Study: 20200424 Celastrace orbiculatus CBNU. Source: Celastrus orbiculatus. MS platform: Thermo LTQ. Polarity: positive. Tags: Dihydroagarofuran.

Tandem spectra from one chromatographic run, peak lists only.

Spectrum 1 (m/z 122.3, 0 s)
[101.9, 100]; [110.8, 17]; [110.1, 16]; [104.9, 13]; [78.9, 9]; [100.9, 6]; [80.7, 6]

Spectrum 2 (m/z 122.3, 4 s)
[101.9, 100]; [110.7, 21]; [104.8, 11]; [78.9, 8]; [109.8, 7]; [80.9, 6]; [100.9, 6]

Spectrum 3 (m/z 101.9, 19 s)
[90.3, 100]; [81.4, 82]; [99.2, 12]

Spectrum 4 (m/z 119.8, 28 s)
[78.8, 100]; [98.7, 31]; [107.7, 15]; [108.4, 9]; [99.4, 5]

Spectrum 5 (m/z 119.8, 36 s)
[78.8, 100]; [98.8, 40]; [107.9, 20]; [101.9, 8]; [99.4, 7]; [91.0, 6]

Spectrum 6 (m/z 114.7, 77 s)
[96.9, 100]; [85.9, 42]; [95.9, 24]; [86.9, 18]; [71.9, 17]; [68.9, 17]; [72.9, 13]; [94.2, 12]; [82.9, 10]; [69.9, 10]; [103.4, 9]; [78.8, 9]; [70.9, 9]; [102.4, 6]

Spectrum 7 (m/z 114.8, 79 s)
[96.8, 100]; [82.8, 46]; [73.8, 26]; [96.0, 18]; [68.8, 17]; [86.9, 15]; [71.8, 14]; [85.9, 12]; [69.9, 11]; [72.9, 7]; [97.9, 5]

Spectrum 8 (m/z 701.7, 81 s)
[701.6, 100]; [683.6, 11]; [684.7, 9]; [657.6, 2]; [658.6, 2]; [591.6, 2]; [457.5, 1]; [458.5, 1]

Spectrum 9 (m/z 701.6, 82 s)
[701.7, 100]; [683.6, 11]; [684.8, 6]; [657.6, 2]; [591.6, 1]; [457.5, 1]; [658.6, 1]; [592.6, 1]

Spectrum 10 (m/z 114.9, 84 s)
[82.9, 100]; [96.9, 88]; [73.9, 84]; [94.4, 17]; [103.3, 12]; [86.9, 12]; [72.8, 12]; [68.9, 11]; [71.8, 10]; [85.9, 6]; [95.9, 4]

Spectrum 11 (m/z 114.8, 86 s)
[96.8, 100]; [82.8, 16]; [94.4, 14]; [68.9, 13]; [72.9, 11]; [85.9, 10]; [73.8, 10]; [103.2, 9]; [71.9, 8]; [95.8, 8]; [93.4, 6]; [86.9, 6]; [102.2, 6]

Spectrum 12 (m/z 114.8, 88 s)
[96.8, 100]; [82.9, 29]; [73.9, 14]; [72.9, 13]; [68.9, 11]; [94.3, 10]; [103.3, 8]; [95.9, 8]; [71.8, 8]; [86.8, 8]; [93.2, 6]; [102.4, 5]

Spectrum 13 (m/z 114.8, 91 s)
[96.9, 100]; [82.9, 20]; [68.9, 14]; [72.9, 11]; [73.9, 10]; [103.2, 10]; [86.8, 8]; [94.3, 8]; [71.8, 7]; [93.4, 7]; [102.3, 7]; [95.8, 7]; [70.9, 5]

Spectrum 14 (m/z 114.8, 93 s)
[96.9, 100]; [68.8, 14]; [96.1, 10]; [72.9, 10]; [93.5, 10]; [82.9, 9]; [71.8, 8]; [94.4, 8]; [86.8, 7]; [103.2, 7]; [102.2, 5]

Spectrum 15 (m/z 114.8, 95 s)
[96.9, 100]; [68.9, 12]; [82.9, 12]; [86.9, 7]; [72.8, 7]; [95.9, 6]

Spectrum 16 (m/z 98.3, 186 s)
[89.3, 100]; [98.4, 80]

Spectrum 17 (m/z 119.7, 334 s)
[78.8, 100]; [98.8, 74]; [107.6, 29]; [108.4, 11]; [91.0, 11]; [100.8, 11]; [110.1, 8]; [101.9, 4]

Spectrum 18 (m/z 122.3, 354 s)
[101.7, 100]; [110.6, 21]; [105.0, 16]; [78.9, 14]; [109.8, 9]; [80.8, 9]

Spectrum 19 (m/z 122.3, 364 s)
[101.9, 100]; [110.7, 21]; [78.9, 10]; [104.9, 10]; [80.7, 9]; [109.9, 5]

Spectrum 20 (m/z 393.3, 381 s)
[393.4, 100]; [375.3, 42]; [266.3, 40]; [376.3, 39]; [352.1, 31]; [332.3, 18]; [292.2, 13]; [249.0, 8]; [267.2, 5]; [264.4, 4]; [369.3, 3]; [358.4, 3]; [281.2, 3]; [304.0, 3]

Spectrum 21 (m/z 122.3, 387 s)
[101.9, 100]; [110.1, 19]; [104.9, 14]; [78.8, 14]; [110.8, 14]; [80.8, 13]; [100.7, 7]

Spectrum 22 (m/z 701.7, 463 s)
[701.6, 100]; [683.7, 11]; [684.6, 10]; [657.6, 2]; [658.8, 1]; [591.6, 1]; [457.4, 1]; [592.7, 1]; [493.5, 1]

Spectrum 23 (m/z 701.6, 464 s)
[701.7, 100]; [683.6, 13]; [684.7, 6]; [657.6, 2]; [591.6, 2]; [658.8, 1]; [457.4, 1]

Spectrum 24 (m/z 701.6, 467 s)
[701.7, 100]; [683.6, 11]; [684.7, 9]; [657.7, 2]; [457.5, 2]; [658.8, 1]; [591.6, 1]; [592.7, 1]

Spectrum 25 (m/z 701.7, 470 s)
[701.6, 100]; [683.7, 11]; [684.7, 9]; [657.7, 2]; [658.7, 2]; [457.4, 2]; [591.7, 1]; [592.6, 1]; [699.6, 1]

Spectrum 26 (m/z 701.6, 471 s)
[701.6, 100]; [683.7, 12]; [684.7, 6]; [657.7, 2]; [591.6, 1]; [457.5, 1]; [658.7, 1]

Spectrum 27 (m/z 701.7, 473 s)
[701.6, 100]; [683.6, 10]; [684.7, 8]; [657.6, 2]; [658.7, 2]; [457.4, 1]; [591.6, 1]; [699.7, 1]

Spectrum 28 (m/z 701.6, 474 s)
[701.6, 100]; [683.6, 12]; [684.8, 7]; [657.8, 1]; [457.5, 1]; [591.6, 1]; [658.8, 1]

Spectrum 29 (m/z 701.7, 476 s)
[701.7, 100]; [683.6, 11]; [684.7, 9]; [657.8, 3]; [457.4, 2]; [658.7, 2]; [591.6, 1]; [592.7, 1]; [458.5, 1]

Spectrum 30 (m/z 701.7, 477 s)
[701.7, 100]; [683.6, 11]; [684.7, 6]; [657.6, 2]; [591.7, 2]; [457.4, 1]; [658.7, 1]; [493.5, 1]
